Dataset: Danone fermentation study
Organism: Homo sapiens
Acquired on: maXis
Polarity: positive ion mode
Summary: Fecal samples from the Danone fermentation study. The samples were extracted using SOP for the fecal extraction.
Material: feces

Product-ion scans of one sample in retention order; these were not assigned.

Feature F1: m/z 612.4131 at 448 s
87.0381 <0.07>  126.1233 <0.08>  186.1281 <0.07>  253.1604 <0.06>  293.2049 <0.08>  337.1109 <0.08>  359.2605 <0.06>  427.3390 <0.06>  429.3714 <0.06>  514.3782 <0.08>  609.3297 <0.06>  609.4114 <0.14>  610.4611 <0.06>  612.4150 <1.00>

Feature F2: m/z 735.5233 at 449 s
123.0391 <0.04>  137.0582 <0.04>  195.1012 <0.05>  204.1833 <0.05>  338.1056 <0.04>  377.3464 <0.04>  385.2038 <0.04>  574.4534 <0.04>  639.4767 <0.04>  729.9529 <0.05>  733.3669 <0.05>  733.5139 <0.07>  733.5584 <0.06>  735.5196 <1.00>

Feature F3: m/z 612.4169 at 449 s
115.0748 <0.06>  117.0912 <0.10>  186.1221 <0.10>  279.2274 <0.09>  295.1421 <0.06>  317.1697 <0.09>  337.1035 <0.06>  561.8611 <0.06>  609.3369 <0.06>  609.4050 <0.12>  609.9434 <0.12>  610.4122 <0.10>  610.4776 <0.06>  612.4165 <1.00>

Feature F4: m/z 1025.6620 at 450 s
87.0415 <0.08>  142.9440 <0.05>  155.0602 <0.05>  301.1477 <0.05>  318.1790 <0.04>  444.2119 <0.05>  498.3636 <0.06>  500.3760 <0.06>  551.3094 <0.08>  551.3434 <0.08>  979.6426 <0.09>  1021.6686 <0.10>  1022.7161 <0.09>  1025.6644 <1.00>

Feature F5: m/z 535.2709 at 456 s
81.0684 <0.08>  282.2790 <0.10>  355.0703 <0.07>  433.1996 <0.08>  434.2546 <0.09>  435.2532 <0.08>  447.2165 <0.09>  463.2167 <0.08>  478.7039 <0.07>  491.3150 <0.09>  532.3675 <0.09>  533.2518 <0.08>  533.3630 <0.14>  535.2712 <1.00>

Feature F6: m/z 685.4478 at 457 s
89.0590 <0.07>  97.0987 <0.07>  157.1202 <0.07>  252.9828 <0.07>  393.2036 <0.07>  396.3523 <0.10>  423.2032 <0.09>  674.4514 <0.13>  675.4557 <0.08>  682.9600 <0.19>  683.3537 <0.07>  683.4218 <0.15>  683.4756 <0.14>  685.4501 <1.00>

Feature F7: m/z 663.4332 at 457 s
121.1066 <0.04>  188.1069 <0.05>  199.0938 <0.04>  309.1880 <0.05>  337.1042 <0.40>  337.2447 <0.05>  401.2962 <0.09>  653.4434 <0.05>  660.4183 <0.06>  660.9543 <0.28>  661.3554 <0.06>  661.4012 <0.05>  661.4495 <0.35>  663.4348 <1.00>

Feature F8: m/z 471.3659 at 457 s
119.0819 <0.06>  121.0999 <0.05>  128.9492 <0.04>  136.0760 <0.05>  199.1067 <0.04>  203.1744 <0.06>  229.0502 <0.05>  250.2203 <0.04>  317.2159 <0.05>  320.8166 <0.05>  425.3276 <0.05>  468.5472 <0.07>  469.3253 <0.17>  471.3624 <1.00>

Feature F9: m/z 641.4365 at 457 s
97.0991 <0.07>  117.0895 <0.06>  133.0841 <0.05>  134.0881 <0.07>  165.0952 <0.05>  185.1312 <0.06>  215.1739 <0.05>  244.1658 <0.05>  302.2048 <0.07>  311.2940 <0.05>  326.2111 <0.06>  638.9522 <0.20>  639.4424 <0.21>  641.4313 <1.00>

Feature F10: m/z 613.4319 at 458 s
109.1006 <0.04>  161.1367 <0.06>  179.1028 <0.04>  291.2103 <0.03>  295.1971 <0.05>  315.1615 <0.04>  317.1747 <0.04>  389.2539 <0.04>  411.3163 <0.04>  595.5365 <0.05>  610.4183 <0.04>  611.1786 <0.04>  611.4295 <0.22>  613.4250 <1.00>

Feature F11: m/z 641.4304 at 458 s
89.0579 <0.07>  101.0938 <0.04>  117.0904 <0.08>  140.0679 <0.07>  175.1308 <0.07>  177.1146 <0.04>  344.1933 <0.04>  457.3153 <0.04>  630.4276 <0.06>  638.3964 <0.05>  638.4793 <0.05>  638.9454 <0.23>  639.4479 <0.23>  641.4269 <1.00>

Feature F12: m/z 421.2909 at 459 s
83.0836 <0.03>  137.0604 <0.06>  161.0989 <0.06>  177.0810 <0.04>  177.1085 <0.05>  185.0131 <0.04>  237.0514 <0.03>  259.0566 <0.03>  285.1799 <0.03>  379.2847 <0.05>  401.3233 <0.04>  419.3155 <0.07>  419.3551 <0.06>  421.2928 <1.00>

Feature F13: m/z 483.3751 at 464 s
87.0463 <0.02>  107.0848 <0.02>  177.1143 <0.02>  181.1244 <0.02>  189.1189 <0.02>  227.1276 <0.04>  239.2379 <0.02>  405.0986 <0.02>  465.3651 <0.04>  480.3626 <0.02>  480.5475 <0.03>  481.2517 <0.02>  481.3647 <0.41>  483.3770 <1.00>

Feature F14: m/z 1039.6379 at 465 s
115.9668 <0.03>  357.2753 <0.04>  448.3203 <0.06>  498.8910 <0.04>  523.3731 <0.04>  578.4048 <0.04>  621.4141 <0.05>  902.6039 <0.04>  929.9896 <0.04>  1035.6204 <0.05>  1035.7673 <0.07>  1037.5780 <0.05>  1037.7390 <0.04>  1039.6274 <1.00>

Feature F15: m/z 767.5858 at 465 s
215.1804 <0.10>  338.2501 <0.10>  339.2720 <0.10>  355.2638 <0.24>  357.2784 <1.00>  358.2811 <0.27>  729.5440 <0.13>  730.5502 <0.13>  731.5668 <0.10>  763.5237 <0.10>  764.5053 <0.13>  765.4592 <0.10>  765.5148 <0.11>  765.5579 <0.14>

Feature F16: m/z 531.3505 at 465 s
89.0567 <0.09>  95.0848 <0.09>  111.1142 <0.05>  177.1106 <0.05>  219.1468 <0.06>  293.1933 <0.05>  393.2082 <0.10>  395.2282 <0.06>  463.2558 <0.07>  528.4159 <0.06>  528.8727 <0.13>  529.3479 <0.11>  529.4096 <0.07>  531.3584 <1.00>

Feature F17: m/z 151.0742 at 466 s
95.0852 <0.13>  123.0787 <0.27>  151.0750 <1.00>

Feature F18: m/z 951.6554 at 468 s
183.0863 <0.04>  184.0708 <0.04>  189.1139 <0.05>  357.2490 <0.05>  445.2962 <0.05>  533.3644 <0.04>  535.4028 <0.05>  547.2573 <0.04>  549.3813 <0.05>  586.3521 <0.05>  829.5536 <0.04>  947.6697 <0.06>  948.7023 <0.06>  951.6625 <1.00>

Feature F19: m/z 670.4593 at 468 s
81.0298 <0.09>  117.0920 <0.33>  175.1389 <0.07>  186.1271 <0.06>  283.2609 <0.06>  354.2968 <0.07>  600.8631 <0.09>  663.4189 <0.14>  667.5140 <0.33>  667.9697 <0.13>  668.4388 <0.09>  668.4823 <0.25>  668.5117 <0.24>  670.4568 <1.00>

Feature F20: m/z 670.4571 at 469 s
87.0417 <0.06>  117.0878 <0.07>  175.1302 <0.06>  311.2944 <0.05>  335.1976 <0.05>  365.1376 <0.07>  389.2461 <0.05>  659.4658 <0.05>  667.4027 <0.07>  667.4442 <0.10>  667.5121 <0.12>  667.9919 <0.10>  668.4976 <0.21>  670.4562 <1.00>

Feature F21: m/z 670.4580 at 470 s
117.0912 <0.10>  186.1212 <0.08>  233.1732 <0.04>  337.1031 <0.06>  659.0198 <0.04>  659.4720 <0.05>  661.4954 <0.04>  663.4255 <0.05>  667.4417 <0.08>  667.5088 <0.16>  667.9692 <0.07>  668.2050 <0.04>  668.4767 <0.16>  670.4570 <1.00>

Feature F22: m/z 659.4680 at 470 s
81.0294 <0.17>  87.0414 <0.26>  117.0911 <1.00>  186.1240 <0.38>  215.1401 <0.27>  217.1669 <0.15>  233.1697 <0.59>  244.1607 <0.16>  337.0999 <0.15>  493.2186 <0.16>  656.4822 <0.26>  656.5302 <0.17>  657.4299 <0.25>  657.4733 <0.21>

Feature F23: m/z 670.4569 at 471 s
117.0899 <0.07>  233.1713 <0.05>  244.1640 <0.04>  273.1868 <0.06>  336.3280 <0.06>  337.1042 <0.18>  345.2325 <0.04>  659.4518 <0.04>  663.4241 <0.04>  667.4480 <0.07>  667.5157 <0.11>  667.9759 <0.07>  668.5164 <0.14>  670.4593 <1.00>

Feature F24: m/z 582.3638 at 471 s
87.0421 <0.53>  109.0641 <0.13>  109.0948 <0.10>  117.0860 <0.09>  145.0868 <0.11>  185.1174 <0.11>  217.1600 <0.10>  245.1930 <0.12>  565.3808 <0.09>  579.3799 <0.13>  579.4384 <0.14>  579.8978 <0.19>  580.3958 <0.34>  582.3675 <1.00>

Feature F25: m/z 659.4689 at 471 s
81.0276 <0.15>  117.0904 <1.00>  157.1023 <0.27>  175.1361 <0.44>  186.1238 <0.24>  215.1434 <0.65>  233.1742 <0.27>  274.1887 <0.14>  337.1010 <0.17>  360.2470 <0.14>  389.2714 <0.15>  487.3346 <0.14>  643.4592 <0.21>  657.4689 <0.48>

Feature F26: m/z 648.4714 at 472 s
79.0622 <0.05>  101.0752 <0.05>  117.0859 <0.14>  118.0837 <0.05>  175.1315 <0.16>  204.1520 <0.07>  233.1707 <0.13>  310.2340 <0.05>  337.1030 <1.00>  338.1036 <0.11>  349.2301 <0.04>  395.3691 <0.05>  631.4593 <0.04>  645.4848 <0.05>

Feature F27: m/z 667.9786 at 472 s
117.0903 <0.25>  244.1628 <0.31>  273.1736 <0.22>  336.3259 <0.25>  337.1051 <0.24>  357.2549 <0.43>  358.2651 <0.20>  364.2029 <0.20>  389.2430 <0.21>  401.2836 <0.24>  665.4359 <1.00>  665.5004 <0.22>  666.4305 <0.41>  667.9690 <0.22>

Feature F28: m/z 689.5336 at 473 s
89.0595 <0.09>  101.0763 <0.09>  279.2305 <0.70>  297.2410 <0.33>  315.2500 <0.40>  316.2589 <0.09>  356.2755 <0.12>  357.2504 <0.12>  357.2845 <0.33>  686.4181 <0.10>  686.4897 <0.13>  687.4216 <1.00>  687.4863 <0.49>  689.5339 <0.09>

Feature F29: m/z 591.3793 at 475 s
204.0476 <0.43>  206.0619 <1.00>  279.2361 <0.19>  307.0737 <0.25>  310.3060 <0.36>  311.3144 <0.19>  397.3069 <0.20>  470.3438 <0.75>  537.2574 <0.25>  557.4594 <0.20>  571.4484 <0.27>  575.4684 <0.32>  588.4291 <0.21>  589.4371 <0.49>

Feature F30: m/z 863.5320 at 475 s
151.1454 <0.03>  202.1664 <0.03>  253.1981 <0.03>  401.2874 <0.03>  445.3271 <0.03>  489.3372 <0.03>  503.2247 <0.03>  818.5798 <0.03>  859.5526 <0.03>  859.5825 <0.04>  859.9502 <0.03>  860.5671 <0.03>  861.5671 <0.03>  863.5234 <1.00>

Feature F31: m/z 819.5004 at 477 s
169.0269 <0.03>  177.1269 <0.04>  184.0681 <0.03>  233.1909 <0.03>  287.1132 <0.04>  357.2589 <0.03>  358.2724 <0.03>  432.3957 <0.03>  459.1953 <0.03>  505.3537 <0.04>  591.5071 <0.04>  815.5492 <0.04>  817.5267 <0.05>  819.5023 <1.00>

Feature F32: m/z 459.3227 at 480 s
84.0587 <0.02>  109.0671 <0.03>  109.1037 <0.02>  119.0862 <0.03>  173.1221 <0.03>  178.0826 <0.03>  307.9317 <0.02>  326.2991 <0.03>  337.0697 <0.02>  339.2597 <0.02>  429.2801 <0.03>  457.1392 <0.03>  457.3229 <0.05>  459.3243 <1.00>

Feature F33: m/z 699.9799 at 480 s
117.0908 <0.05>  137.1053 <0.05>  175.1320 <0.07>  186.1215 <0.05>  215.1469 <0.04>  337.1042 <0.08>  407.3010 <0.04>  688.4866 <0.07>  696.9965 <0.06>  697.4633 <0.04>  697.5145 <0.05>  698.0111 <0.06>  698.4507 <0.05>  699.9807 <1.00>

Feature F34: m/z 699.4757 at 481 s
99.0787 <0.04>  117.0902 <0.13>  175.1272 <0.08>  186.1262 <0.05>  233.1720 <0.05>  244.1738 <0.04>  302.2021 <0.03>  337.0989 <0.05>  371.2479 <0.03>  688.4741 <0.03>  688.9916 <0.04>  697.0029 <0.17>  697.4922 <0.12>  699.4776 <1.00>

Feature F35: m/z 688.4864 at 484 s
117.0896 <1.00>  157.1024 <0.18>  175.1330 <0.29>  186.1230 <0.57>  215.1428 <0.26>  233.1718 <0.27>  244.1637 <0.27>  273.1882 <0.22>  311.2252 <0.16>  355.2640 <0.30>  621.4160 <0.16>  685.4575 <0.21>  685.5056 <0.20>  686.4910 <0.22>

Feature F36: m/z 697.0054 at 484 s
117.0899 <0.77>  149.0933 <0.35>  175.1305 <0.38>  186.1250 <0.38>  244.1692 <0.35>  311.2947 <0.36>  337.1013 <0.58>  486.0344 <0.35>  563.3760 <0.55>  689.9888 <0.36>  694.4756 <0.43>  694.5251 <0.36>  695.4903 <0.46>  697.0024 <1.00>

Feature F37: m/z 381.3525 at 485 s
77.0043 <0.10>  83.0837 <0.10>  95.0851 <0.17>  145.1041 <0.20>  147.1194 <0.13>  159.1203 <0.09>  163.0742 <0.13>  213.1332 <0.10>  255.2028 <0.15>  261.2569 <0.22>  377.1768 <0.12>  379.2178 <0.10>  379.3237 <0.14>  381.3558 <1.00>

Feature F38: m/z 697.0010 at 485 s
81.0278 <0.49>  117.0899 <1.00>  175.1322 <0.71>  244.1701 <0.45>  311.2925 <0.47>  331.2318 <0.47>  337.1045 <0.75>  363.2118 <0.42>  380.2577 <0.52>  415.2974 <0.43>  563.3759 <0.41>  693.4903 <0.45>  694.5258 <0.46>  697.0107 <0.80>

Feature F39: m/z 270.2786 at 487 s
83.0857 <0.08>  84.0881 <0.04>  88.0753 <0.04>  97.0997 <0.10>  100.1224 <0.06>  109.0958 <0.06>  111.1110 <0.06>  125.1004 <0.04>  125.1304 <0.03>  132.9919 <0.07>  230.1412 <0.06>  268.1845 <0.06>  268.2676 <0.06>  270.2799 <1.00>

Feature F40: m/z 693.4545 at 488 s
99.0415 <0.09>  117.0860 <0.09>  161.1315 <0.11>  185.1266 <0.08>  282.3068 <0.08>  311.2963 <0.12>  357.2870 <0.13>  366.1522 <0.09>  619.3710 <0.08>  645.4170 <0.12>  690.4617 <0.11>  691.4706 <0.53>  691.5468 <0.12>  693.4555 <1.00>

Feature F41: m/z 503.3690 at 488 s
83.0472 <0.04>  168.0546 <0.05>  221.1860 <0.04>  238.1534 <0.04>  284.2118 <0.05>  314.2638 <0.04>  321.2551 <0.04>  365.1346 <0.04>  437.4337 <0.04>  463.2948 <0.04>  500.3758 <0.13>  501.3578 <0.04>  501.3845 <0.05>  503.3705 <1.00>

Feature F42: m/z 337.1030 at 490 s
97.0964 <0.01>  102.0939 <0.01>  113.1003 <0.01>  151.0986 <0.01>  162.9666 <0.01>  280.2664 <0.01>  298.3099 <0.01>  335.2172 <0.01>  335.3050 <0.01>  337.1044 <1.00>

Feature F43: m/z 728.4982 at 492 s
117.0903 <0.14>  175.1331 <0.06>  273.1827 <0.06>  331.2353 <0.04>  365.1401 <0.08>  366.1324 <0.03>  412.2902 <0.03>  414.3010 <0.07>  725.5074 <0.07>  725.8431 <0.05>  726.0119 <0.11>  726.1626 <0.04>  726.5255 <0.14>  728.4977 <1.00>

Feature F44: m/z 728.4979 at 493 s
117.0891 <0.11>  175.1347 <0.06>  215.1481 <0.02>  233.1722 <0.04>  244.1638 <0.04>  365.1340 <0.04>  414.3044 <0.06>  718.5090 <0.03>  725.5038 <0.04>  725.8345 <0.03>  726.0191 <0.08>  726.1636 <0.03>  726.5229 <0.11>  728.4989 <1.00>

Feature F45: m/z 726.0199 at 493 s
81.0293 <0.53>  117.0878 <0.32>  157.1042 <0.25>  175.1316 <0.43>  233.1741 <0.78>  360.2439 <0.30>  365.1344 <0.30>  412.2878 <0.24>  723.3947 <0.40>  723.4687 <0.37>  723.4951 <0.33>  723.6038 <0.65>  724.4855 <0.32>  726.0250 <1.00>

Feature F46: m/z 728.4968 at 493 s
81.0307 <0.04>  87.0399 <0.04>  175.1345 <0.06>  186.1199 <0.06>  215.1482 <0.07>  233.1741 <0.04>  273.1886 <0.04>  414.3037 <0.04>  447.2913 <0.04>  725.4987 <0.04>  725.8299 <0.04>  726.0181 <0.15>  726.5186 <0.12>  728.4977 <1.00>

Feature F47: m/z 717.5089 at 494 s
81.0305 <0.28>  117.0877 <1.00>  157.1024 <0.13>  175.1313 <0.62>  186.1201 <0.43>  215.1409 <0.40>  233.1720 <0.43>  244.1655 <0.23>  273.1852 <0.27>  331.2281 <0.17>  414.2956 <0.15>  447.2978 <0.20>  505.3283 <0.14>  717.5096 <0.28>

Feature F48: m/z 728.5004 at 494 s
87.0423 <0.04>  117.0883 <0.11>  175.1290 <0.05>  215.1483 <0.04>  244.1574 <0.04>  273.1863 <0.05>  291.2177 <0.03>  302.2054 <0.04>  414.3022 <0.05>  717.4990 <0.03>  725.4062 <0.03>  726.0222 <0.20>  726.5207 <0.11>  728.4976 <1.00>

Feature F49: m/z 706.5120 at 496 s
77.0582 <0.21>  115.0743 <0.14>  117.0876 <0.55>  146.1110 <0.14>  166.1285 <0.17>  175.1306 <0.49>  233.1743 <0.39>  337.1017 <0.27>  365.1341 <1.00>  366.1384 <0.37>  702.4654 <0.16>  703.4945 <0.18>  703.6313 <0.28>  704.6381 <0.16>

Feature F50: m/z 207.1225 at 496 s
83.0588 <0.04>  124.0863 <0.12>  148.0847 <0.41>  150.0638 <0.05>  165.1139 <0.97>  166.0954 <0.34>  166.1164 <0.08>  167.0894 <0.04>  178.1151 <0.05>  190.0972 <0.03>  207.1236 <1.00>

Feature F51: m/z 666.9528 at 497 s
81.0290 <0.16>  87.0421 <1.00>  200.1183 <0.34>  203.1282 <0.23>  311.2950 <0.16>  599.4310 <0.25>  600.4402 <0.17>  619.0645 <0.14>  663.4589 <0.30>  664.4727 <0.36>  664.9684 <0.24>  665.3826 <0.17>  665.4496 <0.51>  666.9539 <0.97>

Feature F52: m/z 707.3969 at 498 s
117.0885 <0.20>  166.1267 <0.13>  175.1344 <0.28>  204.1503 <0.08>  233.1761 <0.28>  291.2205 <0.08>  337.1036 <0.13>  338.1094 <0.12>  365.1375 <0.45>  366.1386 <0.14>  651.3347 <0.15>  703.6130 <0.08>  705.4509 <0.08>  707.3955 <1.00>

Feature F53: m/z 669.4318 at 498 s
81.0299 <0.09>  87.0429 <0.23>  145.0861 <0.03>  200.1221 <0.05>  203.1247 <0.04>  229.1418 <0.08>  371.2490 <0.06>  417.2594 <0.04>  647.4205 <0.05>  665.4820 <0.04>  666.4264 <0.06>  666.9581 <0.18>  667.4551 <0.29>  669.4312 <1.00>

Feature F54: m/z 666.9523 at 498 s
87.0423 <1.00>  200.1244 <0.21>  203.1283 <0.19>  311.2928 <0.14>  337.1178 <0.22>  355.2795 <0.13>  475.2836 <0.15>  646.4232 <0.24>  663.4594 <0.23>  664.4668 <0.20>  664.9687 <0.22>  665.4050 <0.19>  665.4414 <0.28>  666.9449 <0.53>

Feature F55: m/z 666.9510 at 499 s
87.0430 <1.00>  117.0892 <0.19>  200.1181 <0.11>  203.1249 <0.14>  258.1696 <0.11>  316.2079 <0.20>  357.2763 <0.11>  417.2459 <0.11>  475.2764 <0.13>  646.4156 <0.11>  663.4503 <0.16>  664.4641 <0.20>  665.4301 <0.26>  666.9577 <0.85>

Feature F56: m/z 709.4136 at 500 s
108.0879 <0.06>  117.0919 <0.05>  337.1059 <0.15>  365.1331 <0.20>  366.1390 <0.05>  414.2999 <0.08>  523.2093 <0.04>  579.2833 <0.06>  653.3517 <0.12>  706.4800 <0.04>  706.7803 <0.04>  707.3937 <0.37>  707.4914 <0.06>  709.4137 <1.00>

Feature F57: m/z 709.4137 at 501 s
101.0722 <0.04>  117.0889 <0.08>  215.1415 <0.05>  233.1748 <0.04>  282.2863 <0.05>  337.0965 <0.13>  365.1344 <0.33>  366.1411 <0.12>  414.2993 <0.05>  653.3515 <0.04>  707.3965 <0.26>  707.4610 <0.07>  707.5132 <0.07>  709.4149 <1.00>

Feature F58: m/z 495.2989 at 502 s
85.0294 <0.05>  121.0966 <0.05>  123.0418 <0.04>  151.1187 <0.06>  191.1790 <0.05>  201.1609 <0.04>  215.0739 <0.05>  225.1458 <0.05>  235.1299 <0.04>  477.3268 <0.06>  478.2244 <0.04>  492.3533 <0.05>  493.3759 <0.06>  495.3012 <1.00>

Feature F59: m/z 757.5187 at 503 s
117.0886 <0.08>  175.1322 <0.06>  215.1434 <0.02>  233.1755 <0.02>  244.1668 <0.02>  365.1353 <0.06>  447.3005 <0.02>  563.3766 <0.03>  679.4528 <0.02>  737.5089 <0.02>  754.5311 <0.02>  755.0421 <0.19>  755.5396 <0.15>  757.5206 <1.00>

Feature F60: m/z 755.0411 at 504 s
117.0894 <0.63>  175.1303 <0.47>  215.1440 <0.25>  233.1683 <0.17>  244.1639 <0.19>  273.1878 <0.13>  302.2161 <0.16>  331.2211 <0.15>  365.1344 <0.36>  505.3312 <0.20>  751.5218 <0.16>  752.5267 <0.16>  753.4852 <0.22>  755.0417 <1.00>

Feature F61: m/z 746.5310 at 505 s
81.0277 <0.23>  117.0888 <0.83>  175.1332 <0.82>  186.1227 <0.58>  215.1456 <0.54>  233.1756 <0.39>  244.1660 <0.49>  331.2256 <0.27>  389.2417 <0.26>  679.4732 <0.30>  743.5327 <0.30>  744.1519 <0.25>  744.4908 <0.28>  744.8447 <1.00>

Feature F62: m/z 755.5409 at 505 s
117.0874 <0.37>  175.1337 <0.20>  186.1205 <0.16>  215.1449 <0.16>  244.1632 <0.18>  273.1829 <0.18>  337.1061 <0.16>  365.1369 <0.25>  389.2609 <0.24>  447.3019 <0.16>  621.4160 <0.15>  747.0411 <0.16>  753.5058 <0.18>  755.5452 <1.00>

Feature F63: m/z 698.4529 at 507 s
81.0272 <0.04>  87.0429 <0.14>  157.1220 <0.03>  200.1200 <0.06>  203.1244 <0.03>  229.1400 <0.08>  313.1946 <0.03>  365.1351 <0.03>  417.2397 <0.03>  675.4373 <0.03>  695.5358 <0.04>  695.9717 <0.26>  696.4764 <0.24>  698.4536 <1.00>

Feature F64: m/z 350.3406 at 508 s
86.0935 <0.05>  111.0721 <0.05>  122.0948 <0.05>  154.1307 <0.06>  168.1441 <0.10>  184.0756 <0.09>  187.0925 <0.06>  211.0835 <0.07>  270.2791 <0.08>  333.2977 <0.05>  333.3332 <0.04>  348.3204 <0.03>  350.3423 <1.00>

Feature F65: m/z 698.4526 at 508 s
87.0426 <0.17>  117.0895 <0.03>  200.1258 <0.05>  203.1276 <0.06>  229.1417 <0.03>  258.1631 <0.03>  287.1859 <0.04>  337.1010 <0.04>  695.5175 <0.04>  695.9709 <0.38>  696.4802 <0.31>  696.5444 <0.03>  696.6218 <0.03>  698.4507 <1.00>

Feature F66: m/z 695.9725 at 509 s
81.0285 <0.18>  87.0431 <0.99>  117.0883 <0.17>  203.1262 <0.20>  229.1422 <0.29>  316.2156 <0.14>  647.4054 <0.12>  675.4438 <0.16>  675.9553 <0.18>  693.4201 <0.14>  693.4916 <0.16>  693.5314 <0.17>  693.9966 <0.19>  695.9755 <1.00>

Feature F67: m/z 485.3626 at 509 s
107.0862 <0.04>  129.0549 <0.05>  142.9436 <0.05>  175.0329 <0.04>  195.0946 <0.05>  203.1213 <0.04>  210.1154 <0.04>  231.0991 <0.08>  284.1792 <0.05>  441.2841 <0.04>  474.2969 <0.05>  483.1928 <0.04>  483.3821 <1.00>  485.3601 <0.75>

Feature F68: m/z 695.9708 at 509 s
87.0424 <0.59>  117.0848 <0.10>  200.1177 <0.11>  203.1265 <0.23>  229.1455 <0.12>  258.1630 <0.12>  261.1707 <0.10>  287.1849 <0.12>  316.2055 <0.10>  461.8322 <0.06>  693.4984 <0.28>  693.9944 <0.17>  694.0352 <0.14>  695.9736 <1.00>

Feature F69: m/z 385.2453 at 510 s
83.0851 <0.10>  160.9953 <0.44>  213.0164 <0.08>  255.2531 <0.11>  273.1242 <0.34>  275.1126 <0.11>  285.0850 <0.09>  338.3379 <0.13>  341.2047 <0.11>  363.1471 <0.13>  383.2045 <0.08>  383.2737 <0.34>  383.4460 <0.14>  385.2443 <1.00>

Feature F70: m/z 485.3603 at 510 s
95.0495 <0.04>  133.0866 <0.05>  145.0961 <0.06>  187.0745 <0.04>  209.0489 <0.06>  217.1626 <0.04>  306.0623 <0.04>  320.7763 <0.05>  329.1726 <0.04>  350.8412 <0.05>  482.2851 <0.04>  482.5592 <0.06>  483.3852 <0.14>  485.3629 <1.00>

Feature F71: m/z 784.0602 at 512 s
87.0421 <0.41>  101.0663 <0.32>  117.0891 <0.40>  175.1313 <0.34>  184.0728 <0.34>  233.1660 <0.29>  753.3813 <0.19>  775.5622 <0.21>  776.0691 <0.25>  777.5503 <0.29>  781.4479 <0.21>  781.5079 <0.33>  781.5624 <0.29>  784.0570 <1.00>

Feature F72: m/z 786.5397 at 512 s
99.0785 <0.02>  117.0896 <0.06>  175.1302 <0.04>  233.1764 <0.02>  244.1619 <0.03>  302.2092 <0.03>  313.1964 <0.03>  337.0989 <0.03>  505.3411 <0.02>  783.5336 <0.03>  783.5845 <0.04>  784.0652 <0.13>  784.5624 <0.16>  786.5438 <1.00>

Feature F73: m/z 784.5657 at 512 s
99.0794 <0.23>  117.0911 <0.30>  175.1332 <0.48>  233.1748 <0.33>  244.1686 <0.18>  273.1877 <0.17>  302.2075 <0.16>  313.1949 <0.13>  365.1443 <0.14>  781.5845 <0.15>  782.0928 <0.24>  782.5280 <0.14>  782.5687 <0.14>  784.5652 <1.00>

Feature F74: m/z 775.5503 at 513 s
81.0291 <0.14>  115.0760 <0.18>  117.0903 <1.00>  159.1352 <0.16>  175.1319 <0.58>  186.1228 <0.28>  215.1441 <0.23>  233.1796 <0.35>  244.1643 <0.30>  273.1815 <0.19>  291.2122 <0.17>  371.2415 <0.15>  563.3770 <0.16>  773.5051 <0.19>

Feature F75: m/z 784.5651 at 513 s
117.0897 <0.79>  175.1358 <0.30>  215.1433 <0.21>  233.1742 <0.25>  244.1651 <0.47>  371.2488 <0.15>  563.3682 <0.21>  776.5379 <0.17>  781.4911 <0.16>  781.5600 <0.23>  782.0912 <0.16>  782.5284 <0.18>  782.5924 <0.18>  784.5645 <1.00>

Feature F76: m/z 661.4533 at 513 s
99.0786 <0.08>  157.1225 <0.12>  206.1391 <0.04>  235.1540 <0.05>  247.1831 <0.04>  284.0641 <0.04>  311.3005 <0.05>  337.1026 <0.06>  506.3623 <0.04>  658.4965 <0.05>  658.9111 <0.05>  658.9700 <0.08>  659.4759 <0.05>  661.4498 <1.00>

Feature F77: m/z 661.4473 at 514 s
89.0637 <0.08>  157.1195 <0.07>  195.1158 <0.05>  225.0244 <0.04>  235.1622 <0.05>  291.2291 <0.07>  366.1438 <0.05>  403.2441 <0.05>  658.1768 <0.04>  658.4043 <0.05>  658.4866 <0.06>  658.9646 <0.12>  659.4838 <0.15>  661.4519 <1.00>

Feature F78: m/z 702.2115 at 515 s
223.0635 <0.71>  225.0427 <0.58>  285.0098 <0.39>  297.0812 <0.51>  299.0581 <0.85>  355.0703 <0.67>  356.0688 <0.51>  359.0284 <0.32>  365.1335 <0.51>  371.0972 <1.00>  372.0978 <0.40>  698.4480 <0.65>  698.9507 <0.98>  699.4637 <0.40>

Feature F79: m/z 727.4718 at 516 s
81.0293 <0.08>  87.0426 <0.24>  99.0799 <0.06>  108.0856 <0.08>  115.0754 <0.05>  117.0887 <0.13>  137.1050 <0.05>  166.1270 <0.07>  175.1320 <0.07>  215.1405 <0.05>  233.1740 <0.04>  724.9954 <0.37>  725.4978 <0.30>  727.4727 <1.00>

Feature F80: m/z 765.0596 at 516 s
87.0427 <0.28>  99.0787 <0.26>  101.0696 <0.44>  108.0864 <0.22>  117.0888 <0.94>  175.1310 <1.00>  204.1550 <0.17>  233.1726 <0.29>  291.2174 <0.26>  320.2416 <0.16>  349.2507 <0.17>  480.2713 <0.20>  762.5110 <0.21>  762.5418 <0.24>

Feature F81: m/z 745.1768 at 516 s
117.0904 <0.11>  157.1029 <0.07>  175.1310 <0.07>  233.1701 <0.10>  273.1891 <0.08>  505.3315 <0.10>  525.3442 <0.07>  621.4141 <0.07>  737.5057 <0.10>  741.9930 <0.08>  742.4947 <0.15>  743.2043 <0.17>  743.5262 <0.24>  745.1809 <1.00>

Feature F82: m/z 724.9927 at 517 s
87.0426 <0.64>  99.0806 <0.24>  101.0943 <0.14>  108.0848 <0.27>  115.0746 <0.19>  117.0892 <0.35>  157.1178 <0.13>  175.1305 <0.20>  233.1767 <0.22>  291.2205 <0.09>  337.1068 <0.19>  722.5136 <0.23>  723.0162 <0.18>  724.9937 <1.00>

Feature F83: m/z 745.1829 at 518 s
87.0420 <0.06>  99.0783 <0.09>  117.0888 <0.16>  233.1769 <0.06>  306.2011 <0.06>  325.2214 <0.08>  409.2590 <0.10>  447.3001 <0.07>  554.3630 <0.06>  563.3691 <0.08>  742.5026 <0.07>  743.1844 <0.16>  743.5301 <0.22>  745.1824 <1.00>

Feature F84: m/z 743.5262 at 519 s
99.0792 <0.43>  101.0957 <0.29>  117.0928 <0.39>  175.1315 <0.47>  409.7696 <0.29>  447.2943 <0.28>  563.3769 <0.25>  583.3940 <0.25>  583.8951 <0.33>  621.4218 <0.26>  679.4581 <0.26>  737.4973 <0.37>  738.5103 <0.32>  743.5316 <1.00>

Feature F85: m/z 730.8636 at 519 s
99.0799 <0.07>  108.0845 <0.10>  117.0898 <0.24>  166.1265 <0.10>  175.1333 <0.18>  195.1471 <0.06>  233.1747 <0.15>  337.1105 <0.09>  337.2475 <0.07>  447.2940 <0.08>  727.4716 <1.00>  727.9761 <0.81>  728.4799 <0.50>  728.9782 <0.16>

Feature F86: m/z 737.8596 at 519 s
99.0775 <0.71>  117.0915 <0.71>  175.1328 <0.96>  233.1756 <0.77>  389.2542 <0.58>  409.2716 <1.00>  438.2873 <0.64>  447.2980 <0.79>  467.3089 <0.72>  496.3257 <0.77>  505.3370 <0.59>  612.4214 <0.62>  679.4561 <0.65>  735.4581 <0.83>

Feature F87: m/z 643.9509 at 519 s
99.0789 <0.29>  157.1243 <0.15>  177.1170 <0.20>  180.0856 <0.11>  206.1379 <0.19>  242.2954 <0.14>  290.7323 <0.18>  623.9174 <0.13>  640.4152 <0.58>  640.5383 <0.13>  640.9120 <0.38>  641.4656 <0.40>  641.9446 <0.15>  643.9545 <1.00>

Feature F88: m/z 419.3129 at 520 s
85.0978 <0.44>  127.1470 <0.45>  135.8241 <0.10>  142.1632 <0.09>  149.0231 <1.00>  150.0196 <0.08>  167.0320 <0.16>  169.9881 <0.09>  195.1129 <0.07>  259.0399 <0.07>  293.1714 <0.12>  294.1829 <0.06>  329.0870 <0.06>  329.1534 <0.08>

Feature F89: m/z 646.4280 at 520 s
99.0788 <0.05>  115.0748 <0.04>  117.0917 <0.06>  193.1216 <0.06>  235.1589 <0.08>  337.1015 <0.45>  363.2592 <0.06>  623.9404 <0.09>  643.3909 <0.08>  643.4846 <0.10>  643.9569 <0.13>  644.3937 <0.05>  644.4677 <0.15>  646.4285 <1.00>

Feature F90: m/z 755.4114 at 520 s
87.0421 <0.05>  99.0800 <0.04>  115.0752 <0.04>  117.0915 <0.08>  157.1120 <0.04>  244.1642 <0.04>  337.1035 <1.00>  338.1066 <0.18>  339.1244 <0.04>  343.2234 <0.04>  365.1330 <0.04>  441.2859 <0.06>  670.4476 <0.04>  753.5369 <0.10>

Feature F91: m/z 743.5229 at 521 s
99.0791 <0.54>  115.0746 <0.63>  117.0901 <0.47>  175.1338 <0.61>  186.1198 <0.45>  233.1752 <0.49>  306.2033 <0.39>  331.2220 <0.51>  380.2458 <0.57>  389.2496 <0.55>  409.2660 <0.41>  447.2909 <0.63>  679.4644 <0.53>  743.5213 <1.00>
